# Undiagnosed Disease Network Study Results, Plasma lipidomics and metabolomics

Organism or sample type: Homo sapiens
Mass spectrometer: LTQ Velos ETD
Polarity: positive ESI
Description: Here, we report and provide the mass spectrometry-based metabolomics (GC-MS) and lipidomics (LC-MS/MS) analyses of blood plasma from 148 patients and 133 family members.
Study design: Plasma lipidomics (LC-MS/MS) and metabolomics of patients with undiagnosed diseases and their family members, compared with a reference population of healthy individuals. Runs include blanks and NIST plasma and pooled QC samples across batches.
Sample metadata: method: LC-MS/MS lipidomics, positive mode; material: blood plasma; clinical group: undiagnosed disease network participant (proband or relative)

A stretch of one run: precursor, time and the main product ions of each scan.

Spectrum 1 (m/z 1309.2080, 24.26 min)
1276.947	999
1188.974	331
1293.105	136
1115.058	92
1101.075	85
1188.167	76
1277.649	48
1026.818	42
1187.155	25
1099.976	24
1203.214	23

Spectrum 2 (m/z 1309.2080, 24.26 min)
1275.889	999
1187.939	280
1291.862	145
1099.839	85
1187.015	70
1113.977	67
1025.767	36
1276.621	35
1098.965	22
1202.007	22

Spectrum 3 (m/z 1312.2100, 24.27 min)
1279.087	999
1191.015	385
1278.458	300
1295.054	234
1102.968	121
1190.103	99
1117.030	80
1189.023	49
1101.921	36
1029.025	33
1205.058	33
1116.065	27
1100.969	27
1293.900	26

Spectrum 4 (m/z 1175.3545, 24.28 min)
237.079	999
238.079	182
239.076	120
223.065	88
207.065	84
369.379	76
537.480	76
150.884	75
874.082	71
518.522	70
504.541	70
1099.833	68
411.244	68
597.335	67
768.604	63
575.606	63
414.065	59
241.772	58

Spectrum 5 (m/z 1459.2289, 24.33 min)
1335.995	999
1321.859	375
1351.885	369
1424.121	329
1410.015	277
1248.010	241
1335.168	183
1233.919	144
1426.229	113
1160.124	72
1262.161	69
1145.915	60
1246.943	55
1159.345	50
1425.056	46
1233.049	36
1441.203	33
1442.111	30
1422.809	29
1072.030	27
1174.145	25
1261.042	21

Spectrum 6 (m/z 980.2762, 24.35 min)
281.051	999
341.017	983
221.084	826
355.069	782
149.045	540
299.061	468
359.028	437
415.036	415
225.042	357
147.065	286
207.032	237
429.088	230
239.095	173
285.009	172
266.999	171
400.984	158
326.965	136
344.977	92
475.003	64
295.102	53
324.986	42
209.012	39

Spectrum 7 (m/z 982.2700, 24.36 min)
281.051	999
221.084	932
341.017	800
149.045	693
355.069	621
299.061	483
225.043	446
147.065	392
359.028	375
343.015	362
282.051	342
342.018	315
283.048	304
415.036	297
356.070	286
357.067	284
207.032	275
222.085	223
285.009	208
239.095	208
266.999	199
417.035	179

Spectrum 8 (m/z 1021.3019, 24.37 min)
963.492	999
1011.575	513
501.372	417
880.686	351
937.706	315
720.622	273
1010.480	269
904.646	261
990.394	247
713.618	224
718.653	199
976.673	190
719.341	170

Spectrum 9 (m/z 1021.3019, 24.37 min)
430.365	999
969.644	614
938.583	608
936.847	574
861.714	507
712.206	477
726.533	456
961.752	344
978.653	298
990.624	292
962.722	282
905.780	249
581.701	234
960.728	229
971.724	223
839.860	191
360.408	161
310.721	154
674.249	153
1002.882	145
977.926	136
993.051	131

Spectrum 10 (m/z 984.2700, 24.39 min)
221.084	999
281.051	945
149.045	822
343.015	653
357.067	611
283.048	607
341.017	571
282.052	490
225.042	461
147.065	414
342.017	407
223.080	407
355.069	400
299.061	379
356.070	334
222.085	328
301.057	317
359.030	313
361.026	295
417.034	257
207.032	253
344.015	247

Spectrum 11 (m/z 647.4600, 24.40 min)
441.240	999
591.350	309
385.200	132
347.185	78
535.233	25
291.091	23
329.157	21

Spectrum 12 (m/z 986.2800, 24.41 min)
431.093	999
283.056	874
433.071	834
432.101	713
507.070	704
506.064	582
505.109	551
281.036	548
357.044	520
282.049	499
343.000	417
430.097	409
284.093	374
285.036	280
434.060	273
358.089	266
344.017	265
359.046	256
429.097	238
508.090	237
504.071	229
356.071	229

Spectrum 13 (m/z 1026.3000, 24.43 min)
977.254	999
354.957	681
1009.378	434
938.881	425
936.573	403
851.693	386
340.998	375
1022.622	293
995.703	227
681.516	211
864.809	199
682.350	193
685.380	181
837.577	158
1007.443	151
465.669	143
433.244	137
358.701	128
429.208	122
937.638	120
1006.580	117
910.681	112

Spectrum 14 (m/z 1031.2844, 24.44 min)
970.647	999
298.823	961
1012.851	939
940.747	921
998.360	667
568.178	664
746.084	503
981.968	497
971.526	444
577.526	439
1014.631	436
989.531	416
837.556	362
898.639	325
507.273	314
853.501	304
915.524	302
430.344	295
1020.026	295
268.937	279
646.480	278
1013.624	257

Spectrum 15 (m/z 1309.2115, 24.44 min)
1277.098	999
1292.995	716
1189.053	666
1100.847	323
1261.166	193
1188.330	186
1276.250	157
1114.974	137
1202.895	80
964.076	65
892.102	49
1187.084	41
1024.958	36
1012.831	34
1220.113	31
1025.897	29
1114.238	28
892.981	27
1221.711	25
1293.754	23
1262.222	23
1027.295	22

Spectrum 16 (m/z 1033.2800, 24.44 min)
644.741	999
765.301	950
1031.122	928
1000.635	845
671.931	712
986.596	672
984.160	585
493.932	519
879.639	514
974.845	467
1016.317	457
1015.705	447
993.393	429
752.729	407
999.837	407
973.392	404
893.421	404
948.566	394
970.472	393
747.549	388
553.341	342
917.401	330

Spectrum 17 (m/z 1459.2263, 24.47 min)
1337.052	999
1425.132	766
1411.085	486
1443.256	476
1427.084	291
1233.600	252
1353.019	245
1235.120	243
1322.291	175
1248.556	168
1323.329	152
1431.417	148
1159.940	138
1353.994	122
1173.276	118
610.779	114
1115.332	104
1351.048	104
892.090	73
968.667	68
1402.676	55
1441.771	52

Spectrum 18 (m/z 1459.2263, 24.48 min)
1335.926	999
1424.056	403
1247.974	350
1351.893	267
1335.085	219
1262.006	216
1410.143	204
1321.870	191
1423.371	129
1425.910	119
1247.181	114
1233.952	95
1261.184	87
1409.449	86
1159.818	72
1441.800	50
1173.966	46
1173.165	32
1113.786	30
1320.769	24

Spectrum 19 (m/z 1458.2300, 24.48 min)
1334.969	999
1423.075	458
1246.960	388
1350.953	228
1261.075	219
1320.976	211
1409.007	146
1232.977	120
1159.013	94
1425.094	70
1441.119	66
1173.033	49
1144.982	28
1421.958	22

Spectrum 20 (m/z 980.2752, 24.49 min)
281.051	999
341.017	873
221.084	856
355.069	786
149.045	544
299.061	461
359.028	458
415.036	401
225.042	386
147.065	280
207.032	240
285.009	210
429.088	204
266.999	189
400.984	179
239.095	160
326.965	130
344.976	100
475.004	60
295.103	56
324.987	43
167.055	43

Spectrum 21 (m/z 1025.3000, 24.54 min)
909.637	999
1008.757	813
926.796	530
355.840	515
965.297	506
593.220	446
940.366	425
342.878	398
991.429	396
1007.724	335
937.790	324
534.175	310
602.278	310
997.884	270
237.894	265
943.462	245
835.701	238
979.635	234
297.857	226
862.794	215
802.768	211
994.546	208

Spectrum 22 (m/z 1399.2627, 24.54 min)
1277.117	999
1293.043	328
1188.953	290
1276.283	274
1350.981	246
1364.974	210
1262.975	134
1114.935	112
1100.897	111
1174.889	83
1187.956	71
1292.022	48
1290.963	47
1367.223	39
1189.672	38
1275.145	31
1262.199	31
893.098	30
1099.970	29
1186.946	27
1026.945	26
1202.312	21

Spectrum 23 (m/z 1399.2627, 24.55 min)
1275.978	999
1188.082	308
1292.087	180
1350.161	163
1262.001	125
1099.989	119
1364.262	101
1174.010	89
1187.094	83
1114.109	75
1366.188	56
1276.653	41
1310.901	34
1348.792	30
1202.254	28
951.245	23
1026.009	22
1085.386	22
1086.132	21
1290.927	21
1201.303	21
1173.093	20

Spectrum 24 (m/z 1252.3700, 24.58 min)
237.079	999
238.080	423
239.075	273
311.099	71
223.063	61
207.068	56
376.102	46
299.061	41
354.017	40
476.941	40
1236.051	39
331.924	38
612.695	38
1169.518	37
623.518	36
606.668	35
573.806	35
488.491	34
220.128	33
1164.385	32
196.805	31
358.067	30

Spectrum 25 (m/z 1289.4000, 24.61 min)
1247.395	999
1259.859	811
1126.366	747
1270.941	650
1244.672	526
1234.721	500
1173.499	381
1229.669	376
885.661	323
1065.421	235
1230.601	214
1228.520	189
1098.746	187
1155.919	173
1272.064	171

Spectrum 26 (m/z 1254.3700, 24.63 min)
1205.068	999
1221.080	58
1203.557	40
981.207	28
983.232	24
982.263	22

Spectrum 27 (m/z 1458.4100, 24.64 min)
1335.071	999
1409.315	437
1247.163	320
1423.189	296
1351.280	280
1425.476	154
430.144	118
1261.140	98
1407.262	90
1159.101	87
325.152	80
1440.180	76
1084.946	75
503.162	70
1408.232	66
1424.856	66
1320.389	63
429.086	61
1349.062	60
1442.124	48
341.037	46
1233.013	45

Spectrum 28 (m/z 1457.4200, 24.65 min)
1408.040	999
355.032	392
340.967	336
1422.322	271
1406.038	201
1367.865	156
428.966	143
503.249	133
1368.915	127
1341.462	100
1204.786	90
1338.455	84
371.854	83
430.049	78
1370.573	77
1336.960	68
593.994	63
501.401	57
1324.874	51
1401.046	45
578.166	44
327.837	44

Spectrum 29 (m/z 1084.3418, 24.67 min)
236.996	999
238.057	269
311.002	211
355.058	117
371.013	72
608.175	67
312.056	67
459.042	59
341.012	58
682.065	56
385.087	55
371.975	52
445.081	52
281.008	48
830.184	48
356.022	48
978.134	44
386.044	42
533.068	42
429.195	37
756.141	36
460.065	32

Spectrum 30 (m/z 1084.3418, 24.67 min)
236.992	999
311.017	201
355.060	146
370.994	125
429.050	97
385.068	81
444.986	74
607.118	71
280.951	62
340.929	56
755.086	51
829.066	49
459.113	48
977.102	46
681.127	45
533.039	43
502.909	41
369.051	34
903.278	31
266.984	30
1052.255	25
1051.264	25

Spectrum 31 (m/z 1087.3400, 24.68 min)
237.079	999
238.080	356
239.076	230
223.064	59
207.068	45
240.077	39
221.084	35
311.097	32
163.060	28
225.043	26
312.099	26
281.051	25
207.032	23
224.065	21

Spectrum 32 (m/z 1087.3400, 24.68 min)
237.012	999
238.100	387
239.126	347
312.111	140
355.207	127
371.104	122
311.097	103
356.072	98
372.072	90
357.173	70
608.057	65
446.352	59
980.361	56
385.055	53
534.353	52
430.074	52
313.137	51
281.045	50
429.009	47
832.180	46
386.141	46
239.997	45

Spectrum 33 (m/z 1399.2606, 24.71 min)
1277.176	999
1276.525	565
1188.976	357
1293.089	298
1350.998	273
1188.218	214
1365.115	150
1174.971	149
1275.309	140
1263.039	113
1203.226	95
1114.436	92
1202.478	80
1364.509	79
1026.733	77
1101.124	67
1292.421	63
1262.225	60
1100.053	48
1342.050	47
535.109	47
1366.659	40

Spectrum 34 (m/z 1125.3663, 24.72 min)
1076.793	999
1075.683	857
1108.761	741
1107.877	524
1066.638	477
1094.276	450
783.460	361
778.594	298
1090.221	287
723.414	280
1073.571	278
1074.819	265
894.701	261
1067.539	255
805.679	243
1072.703	230
695.426	213
401.075	213
1044.756	208
1119.388	198
1008.863	190
827.946	189

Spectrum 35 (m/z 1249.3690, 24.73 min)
237.079	999
238.080	186
239.074	105
221.084	101
1066.933	74
411.328	73
1194.165	72
375.276	70
511.303	69
516.361	69
1030.552	67
529.069	66
570.479	66
311.090	64
259.924	59
443.765	57
311.020	56
280.275	55

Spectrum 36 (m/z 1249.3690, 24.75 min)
1200.230	999
1199.494	307
1216.033	219
978.183	92
1128.066	71
1039.739	63
1232.112	56
1215.258	40
1141.970	32
977.198	26
904.282	25
1054.020	24
607.264	21
681.273	20
1198.232	20

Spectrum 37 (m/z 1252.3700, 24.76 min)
1203.365	999
1202.614	553
1219.067	340
1131.094	135
1235.203	109
981.170	67
1145.053	46
1218.439	37
1130.145	32
1201.188	26
1057.092	25
979.376	22
1189.249	22
1042.177	21
312.132	20
387.114	20

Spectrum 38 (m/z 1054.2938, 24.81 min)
281.051	999
221.084	985
355.069	876
341.017	637
149.045	589
299.061	472
356.070	446
225.043	424
359.028	334
342.018	321
282.051	295
147.065	291
415.036	266
207.032	256
285.009	239
266.999	235
222.085	215
239.095	199
300.061	181
416.037	168
400.984	155
326.965	139

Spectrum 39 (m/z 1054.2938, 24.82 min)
355.069	999
281.051	963
221.084	959
341.018	687
149.045	513
299.061	430
225.043	420
415.036	351
359.028	341
285.009	327
147.065	287
207.032	234
266.999	220
400.984	212
239.095	164
326.965	154
429.089	145
344.975	95
475.001	52
167.055	50
295.104	49
209.010	44

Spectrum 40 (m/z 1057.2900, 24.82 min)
221.084	999
281.051	774
355.069	648
149.045	571
356.070	518
341.017	445
282.051	440
225.043	403
299.061	400
357.067	392
342.018	334
283.048	330
147.065	306
343.015	305
222.085	292
285.010	240
207.032	228
239.095	216
359.027	208
415.036	203
266.999	198
223.080	196

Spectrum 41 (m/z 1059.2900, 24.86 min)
357.007	999
355.002	679
355.995	662
358.003	513
431.031	419
282.984	381
280.969	359
431.993	345
505.061	292
430.036	277
281.967	266
359.004	253
506.043	248
504.032	179
284.067	177
429.016	177
266.957	169
342.971	168
507.040	159
269.010	151
433.006	138
341.976	126

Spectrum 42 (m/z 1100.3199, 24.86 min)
1051.194	999
681.202	488
340.965	356
1011.835	327
1091.484	326
285.029	301
236.869	300
355.147	277
207.000	249
859.380	242
1081.119	235
993.140	224
903.894	223
1055.650	185
924.215	163
268.033	157
1015.761	148
657.576	137
1040.975	137
732.049	136
853.414	133
938.906	127

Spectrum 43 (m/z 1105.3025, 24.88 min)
1088.961	999
1057.403	588
1064.293	550
761.704	431
1075.886	418
701.265	375
640.816	348
676.464	285
465.711	277
944.695	253
838.452	246
1055.703	239
1062.298	219
1046.864	219
696.844	214
750.648	196
1082.661	191
1094.488	181
760.564	179
802.041	174
283.039	149
1056.452	142

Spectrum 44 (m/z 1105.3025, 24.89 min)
1056.336	999
760.444	759
465.526	405
1086.465	385
759.474	378
1088.000	342
1087.257	268
1046.623	241
989.230	222
1053.783	209
849.945	192
355.101	182
1045.147	181
325.042	181
1027.953	178
1063.146	170
969.446	163
342.115	153
239.246	151
1085.428	149
1047.546	146
1058.892	145

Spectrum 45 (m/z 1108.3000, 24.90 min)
1074.777	999
823.532	394
992.624	351
1023.652	349
1091.187	322
1049.774	284
502.514	277
1077.407	266
1012.974	263
895.803	254
1078.240	252
762.532	228
1076.081	204
1059.493	203
1071.341	176
1082.398	168
1057.472	164
1060.883	159
1089.996	147
972.720	142
818.605	133
311.176	127

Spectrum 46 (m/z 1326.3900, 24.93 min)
237.079	999
238.080	324
239.076	312
207.069	80
223.063	75
163.061	46
225.044	37
221.083	36
313.092	34
240.077	32
149.046	31
207.030	29
311.094	26
801.940	26
166.994	26
762.776	25
281.053	24
223.027	24
311.204	24
333.106	23
342.025	23
673.628	23

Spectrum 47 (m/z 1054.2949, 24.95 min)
281.051	999
221.084	993
355.069	750
341.017	649
149.045	553
356.069	458
225.042	416
299.060	399
359.028	310
415.037	290
147.065	286
207.032	255
282.051	253
222.085	242
342.017	238
285.009	225
266.999	198
416.038	174
360.029	160
326.965	145
400.985	144
239.095	135

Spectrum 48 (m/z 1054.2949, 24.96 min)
281.050	999
355.069	984
221.084	956
341.017	734
149.045	554
299.061	478
225.042	382
415.036	356
359.028	317
266.998	266
285.009	265
207.032	243
147.065	240
239.095	198
400.984	193
429.088	142
326.964	141
344.976	114
475.004	45
324.986	42
167.055	40
460.951	37

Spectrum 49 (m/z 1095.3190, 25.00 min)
1075.903	999
985.682	490
751.499	462
785.551	394
1077.775	387
813.787	328
423.961	312
787.594	281
1059.372	258
1047.629	250
758.880	238
1058.632	211
730.614	194
1053.620	173
1055.618	166
1036.893	163
1057.855	152
819.708	151
1066.588	141
1054.669	137
707.558	127
1048.782	75

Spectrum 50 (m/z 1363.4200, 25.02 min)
1275.019	999
1203.884	432
1273.126	272
1009.868	259
985.094	246
1345.875	192
1304.984	188
1299.757	166
1113.139	162
1218.718	161
1248.215	153
1344.886	138
1314.853	121
1187.012	114
1303.871	114
1220.948	99

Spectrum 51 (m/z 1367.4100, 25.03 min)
1311.325	999
1278.747	596
371.015	546
1318.558	509
1313.541	487
1308.783	483
325.764	333
305.168	320
294.901	301
1174.881	289
1144.916	288
1204.859	253
1301.946	176
1348.754	145

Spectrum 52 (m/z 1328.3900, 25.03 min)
237.079	999
238.078	307
239.077	205
432.461	115
317.746	114
307.941	112
1042.252	112
214.791	109
380.040	107
933.991	101
376.705	97

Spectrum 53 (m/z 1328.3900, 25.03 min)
1279.147	999
1278.331	251
1055.041	51
1057.119	40
1056.110	38
1277.028	22
1279.754	20

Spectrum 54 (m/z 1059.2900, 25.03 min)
221.084	999
149.045	819
281.051	804
357.067	781
355.070	632
283.049	577
356.070	571
223.081	550
282.051	539
358.068	512
343.016	504
222.084	491
225.043	450
147.066	441
342.018	397
299.061	360
341.017	360
301.060	314
207.032	301
361.027	284
227.040	281
300.063	272

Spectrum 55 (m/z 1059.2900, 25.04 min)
357.020	999
355.999	927
354.978	839
357.995	621
431.012	465
282.978	428
506.061	387
281.979	385
280.939	367
359.014	334
505.011	312
428.973	302
429.973	285
432.114	273
284.000	247
266.918	243
342.940	237
269.031	225
504.073	192
341.971	181
507.133	173
251.027	169

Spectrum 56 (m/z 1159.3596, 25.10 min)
237.079	999
238.081	251
239.077	150
207.067	95
163.060	58
718.783	56
784.387	50
355.066	50
312.274	49
878.497	49
219.075	48
717.088	47
400.191	47
501.762	46
94.022	45
715.285	45
429.766	44
220.023	40

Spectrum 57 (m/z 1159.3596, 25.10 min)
237.032	999
311.183	363
312.184	256
238.003	229
609.028	203
446.078	181
459.014	176
355.007	170
239.160	159
356.192	158
607.288	150
298.926	141
294.993	140
445.045	134
429.102	129
340.969	120
313.073	112
371.167	111
281.066	107
386.142	105
757.187	102
297.172	95

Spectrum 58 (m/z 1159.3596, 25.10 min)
237.035	999
355.118	365
238.186	353
445.051	341
608.241	288
311.043	262
755.129	233
429.115	226
904.132	218
415.241	187
682.096	186
503.250	177
385.171	172
533.097	150
459.087	148
248.973	142
1052.267	141
371.095	122
430.109	109
681.105	109
372.127	106
269.089	98

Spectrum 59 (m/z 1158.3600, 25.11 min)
236.972	999
311.119	382
429.107	316
355.116	286
371.069	220
607.113	198
266.978	198
281.085	196
755.209	186
385.239	183
903.223	165
445.288	163
459.095	154
340.980	145
829.167	139
533.218	120
1125.132	117
358.828	117
299.038	103
680.738	99
1126.295	90
681.346	89

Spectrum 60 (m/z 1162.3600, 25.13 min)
237.042	999
238.988	926
356.998	638
609.272	573
831.236	566
311.098	434
313.152	428
312.096	427
355.221	387
238.130	383
387.172	365
371.092	332
1055.016	312
504.134	293
833.299	278
685.188	252
1131.583	244
1111.474	238
1072.995	237
759.092	234
446.121	231
239.871	229

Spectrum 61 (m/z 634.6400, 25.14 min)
265.272	999
264.268	739
266.274	271
283.282	230
282.279	164
253.272	128
252.268	109
616.635	104
284.285	64
368.389	63
634.644	45
254.275	36
369.391	26

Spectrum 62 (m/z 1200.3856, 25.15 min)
1183.944	999
1183.006	942
1171.402	330
1155.508	326
1140.633	311
576.224	296
1141.609	285
1164.765	266
1185.530	238
1138.743	212
577.377	209
311.107	206
915.856	203
1148.627	196
488.281	180
867.612	173
1068.392	144
575.094	134
1116.875	121
1172.443	114
1154.097	102
1111.859	90

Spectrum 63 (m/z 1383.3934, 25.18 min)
237.079	999
223.064	161
238.079	124
149.045	122
239.076	114
163.060	100
221.084	79
281.050	77
207.033	55
207.070	52
685.174	47
924.374	46
521.469	45
852.520	44
508.210	44
341.024	40
1142.098	40
176.073	40
925.725	39
1244.742	39
1116.635	38
879.490	38
